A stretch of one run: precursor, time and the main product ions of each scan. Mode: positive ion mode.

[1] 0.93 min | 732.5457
Weak, up to 5%: m/z 353.2685
Medium, 5 to 30%: m/z 479.2901; 607.0278; 716.5353
Strong, over 30%: m/z 89.0593; 184.0721; 257.2482; 353.2175; 652.4101; 732.5360

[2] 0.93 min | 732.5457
Strong, over 30%: m/z 57.0702; 85.1001; 113.1322; 187.1044

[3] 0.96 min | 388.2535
Medium, 5 to 30%: m/z 89.0592; 89.0789; 260.9100
Strong, over 30%: m/z 69.0303; 210.1281; 220.1133; 228.9127; 284.2083

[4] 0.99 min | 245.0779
Medium, 5 to 30%: m/z 158.9454
Strong, over 30%: m/z 60.9853; 84.9616; 93.0481; 128.0603; 158.9092; 182.9276

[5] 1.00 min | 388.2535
Strong, over 30%: m/z 55.0552; 108.0803; 316.8597

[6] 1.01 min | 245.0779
Medium, 5 to 30%: m/z 158.8894; 207.9022
Strong, over 30%: m/z 57.0703; 103.0854; 133.9212; 141.9192; 184.9477; 185.8602; 194.1076

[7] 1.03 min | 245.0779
Medium, 5 to 30%: m/z 183.8929; 210.8906
Strong, over 30%: m/z 57.0694; 96.9607; 133.9232; 175.1123; 184.1670; 189.0502

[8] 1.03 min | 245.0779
Medium, 5 to 30%: m/z 72.9354; 182.9282; 190.0652
Strong, over 30%: m/z 55.9325; 57.0695; 61.9867; 84.9568; 144.9131

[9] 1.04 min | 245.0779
Weak, up to 5%: m/z 119.0165
Strong, over 30%: m/z 55.0554; 79.0549; 98.9104; 117.0559

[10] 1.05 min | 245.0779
Weak, up to 5%: m/z 55.9661
Medium, 5 to 30%: m/z 84.9585; 102.9778; 117.0722
Strong, over 30%: m/z 55.9325; 142.9409; 211.8660

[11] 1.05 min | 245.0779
Weak, up to 5%: m/z 111.9593
Medium, 5 to 30%: m/z 91.0534; 128.0575
Strong, over 30%: m/z 55.9454; 58.9583; 59.9899; 102.9606; 105.0679; 111.8907; 176.1436

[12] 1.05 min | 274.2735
Medium, 5 to 30%: m/z 70.0648; 232.8989
Strong, over 30%: m/z 88.0748; 142.0483; 184.1314; 202.8896; 212.2375; 213.2417; 229.1488; 242.1316; 274.2704

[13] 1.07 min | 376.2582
Weak, up to 5%: m/z 112.9875; 125.0701; 174.0889; 210.1284; 218.1266; 270.1089; 272.8075; 287.0425; 302.8527
Medium, 5 to 30%: m/z 89.0563; 108.0439; 126.0560; 161.0833; 164.0377; 209.1299; 275.1717; 276.1790; 293.1514; 293.1830; 302.1867
Strong, over 30%: m/z 57.0697

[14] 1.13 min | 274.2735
Medium, 5 to 30%: m/z 102.0200; 128.8719; 161.9215; 188.9041; 202.8894; 230.2493
Strong, over 30%: m/z 163.0763; 177.0737; 211.0773; 256.2674; 274.2758

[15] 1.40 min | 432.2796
Weak, up to 5%: m/z 120.0880; 373.9135
Medium, 5 to 30%: m/z 119.0831; 124.9888; 140.1454; 156.8886
Strong, over 30%: m/z 87.0427; 89.0604; 128.0114

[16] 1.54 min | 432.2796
Medium, 5 to 30%: m/z 89.0593
Strong, over 30%: m/z 80.9471; 87.0427; 90.0620; 95.0845; 119.0844; 133.0640; 176.0300

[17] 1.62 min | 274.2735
Medium, 5 to 30%: m/z 71.0868; 88.0205; 102.0899; 109.0761; 125.0943; 174.9679; 230.1389; 232.8777; 256.2181; 256.2666
Strong, over 30%: m/z 212.2354; 229.1702; 274.2717

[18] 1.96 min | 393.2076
Weak, up to 5%: m/z 242.2070
Medium, 5 to 30%: m/z 256.8453; 393.2091
Strong, over 30%: m/z 186.8499; 230.9070; 242.1630

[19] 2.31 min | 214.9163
Medium, 5 to 30%: m/z 141.0031; 143.9453
Strong, over 30%: m/z 55.9337; 77.0048; 84.9590; 140.9156; 187.1265

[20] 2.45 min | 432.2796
Medium, 5 to 30%: m/z 108.0430; 134.0874; 141.0485; 331.8267; 371.8132; 415.2490
Strong, over 30%: m/z 89.0601; 94.0052; 119.0819; 133.0843; 135.0794; 199.1097; 265.1652; 386.8000

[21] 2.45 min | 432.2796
Weak, up to 5%: m/z 119.0886
Medium, 5 to 30%: m/z 58.9613; 93.0716
Strong, over 30%: m/z 82.0516; 87.0438; 89.0585; 174.1001

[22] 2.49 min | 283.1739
Weak, up to 5%: m/z 164.9800
Medium, 5 to 30%: m/z 120.9655
Strong, over 30%: m/z 55.0548; 147.1053; 158.8757; 164.9264; 180.8985

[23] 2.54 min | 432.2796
Medium, 5 to 30%: m/z 135.0775; 137.0212; 177.1143; 199.1107; 335.1556; 340.8613; 354.3327; 388.8768; 416.2529
Strong, over 30%: m/z 89.0590; 119.0836; 133.0845

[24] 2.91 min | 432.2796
Weak, up to 5%: m/z 177.1374; 327.2043; 342.8505
Medium, 5 to 30%: m/z 189.1278; 315.2292; 340.8511; 386.8717; 392.8477; 415.2500
Strong, over 30%: m/z 89.0594; 119.0839; 133.0847; 177.1103; 322.1526; 416.2689

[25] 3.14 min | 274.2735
Weak, up to 5%: m/z 232.2206
Medium, 5 to 30%: m/z 70.0638; 106.0855; 107.0500; 186.8975; 191.1784; 212.0888; 212.8484; 231.1127; 235.1156; 246.1116; 259.1115
Strong, over 30%: m/z 88.0723; 162.0554; 212.2351; 232.1749; 274.2705

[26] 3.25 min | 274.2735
Medium, 5 to 30%: m/z 89.0619; 92.0586; 212.2374
Strong, over 30%: m/z 70.0663; 256.2621; 274.2715

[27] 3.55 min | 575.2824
Weak, up to 5%: m/z 237.1180; 495.2372
Medium, 5 to 30%: m/z 146.0955; 526.2861; 531.1291; 557.8112
Strong, over 30%: m/z 73.0641; 237.0661; 575.2818

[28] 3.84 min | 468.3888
Medium, 5 to 30%: m/z 145.0179
Strong, over 30%: m/z 57.0701; 89.0600

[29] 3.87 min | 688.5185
Medium, 5 to 30%: m/z 59.0505; 71.0838; 212.1236; 562.6811
Strong, over 30%: m/z 57.0713; 86.1050; 89.0595

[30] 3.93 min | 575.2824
Weak, up to 5%: m/z 327.1965; 415.0347
Medium, 5 to 30%: m/z 68.0195; 103.0391; 133.0848; 151.0943; 221.1366; 375.2401; 429.2281; 467.2103; 481.3694
Strong, over 30%: m/z 575.2835

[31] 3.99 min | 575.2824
Weak, up to 5%: m/z 258.1906; 456.9022; 564.3281
Medium, 5 to 30%: m/z 89.0564; 103.0767; 142.9391; 202.9939; 265.1038; 386.4093; 413.2246; 456.3514; 457.3408; 495.3302
Strong, over 30%: m/z 57.0746; 73.0276; 384.1292; 455.3303; 575.2795

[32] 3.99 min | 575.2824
Weak, up to 5%: m/z 61.0443; 353.6997
Medium, 5 to 30%: m/z 177.0454
Strong, over 30%: m/z 61.0123; 228.9703; 280.1074; 298.0129; 363.2412; 455.3385

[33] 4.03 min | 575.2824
Weak, up to 5%: m/z 157.0846; 257.2467; 261.1080; 497.2574; 530.8345
Medium, 5 to 30%: m/z 71.0843; 74.0682; 133.0836; 168.1030; 191.0911; 459.2755; 487.3120
Strong, over 30%: m/z 575.2827

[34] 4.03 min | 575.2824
Weak, up to 5%: m/z 456.3317; 495.3267
Medium, 5 to 30%: m/z 57.0699; 73.0298; 142.9334; 175.1085; 239.0805; 383.8496; 398.2374; 573.6285
Strong, over 30%: m/z 455.3299; 575.2828

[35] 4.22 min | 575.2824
Weak, up to 5%: m/z 407.2818; 419.7268; 515.3265
Medium, 5 to 30%: m/z 86.1036; 87.0507; 133.0865; 142.9365; 161.1152; 184.0496; 314.1075; 444.7708; 471.3242; 516.2421; 561.3088
Strong, over 30%: m/z 575.2794

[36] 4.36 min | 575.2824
Weak, up to 5%: m/z 177.1108; 481.3712; 529.0959; 539.1265; 557.2614
Medium, 5 to 30%: m/z 67.0149; 73.0304; 89.0596; 133.0870; 162.0669; 265.1636; 267.1781; 353.2161; 486.9081; 543.2921; 561.3068
Strong, over 30%: m/z 575.2814

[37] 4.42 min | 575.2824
Weak, up to 5%: m/z 89.0624; 102.0695; 239.0858; 357.0822; 455.3301; 495.3221; 561.3108
Medium, 5 to 30%: m/z 57.0686; 133.0848; 155.0974; 199.1237; 244.1525
Strong, over 30%: m/z 575.2812

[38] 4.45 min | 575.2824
Weak, up to 5%: m/z 103.0404; 133.0838; 163.0965; 363.2395; 455.3381; 501.1394; 541.2699; 561.2965
Medium, 5 to 30%: m/z 73.0659; 89.0593; 147.0652; 177.1110; 222.1393; 257.2470; 278.0686; 290.1629; 309.1983; 481.2583; 482.0254
Strong, over 30%: m/z 575.2843

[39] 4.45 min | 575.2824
Weak, up to 5%: m/z 73.0601
Medium, 5 to 30%: m/z 88.9957; 266.8757; 287.3040; 407.2769; 575.2795
Strong, over 30%: m/z 73.0282; 81.0710; 142.9390; 143.9398; 144.9337; 151.0342; 181.0966; 239.0898; 370.0458

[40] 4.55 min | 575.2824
Weak, up to 5%: m/z 467.0825; 482.3686; 485.2978
Medium, 5 to 30%: m/z 131.0676; 135.0905; 147.0638; 189.1035; 237.1138; 299.0081; 323.1682
Strong, over 30%: m/z 133.0853; 177.1117; 575.2833

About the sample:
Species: Tunicata
MS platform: 6545 Q-TOF LC/MS
Preparation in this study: Tunicate extracts, some SPE fractions, analysed on an Agilent 6545 Q-TOF LC/MS.
Method: Agilent 6545 Q-TOF LC/MS
Material: tunicate
Study: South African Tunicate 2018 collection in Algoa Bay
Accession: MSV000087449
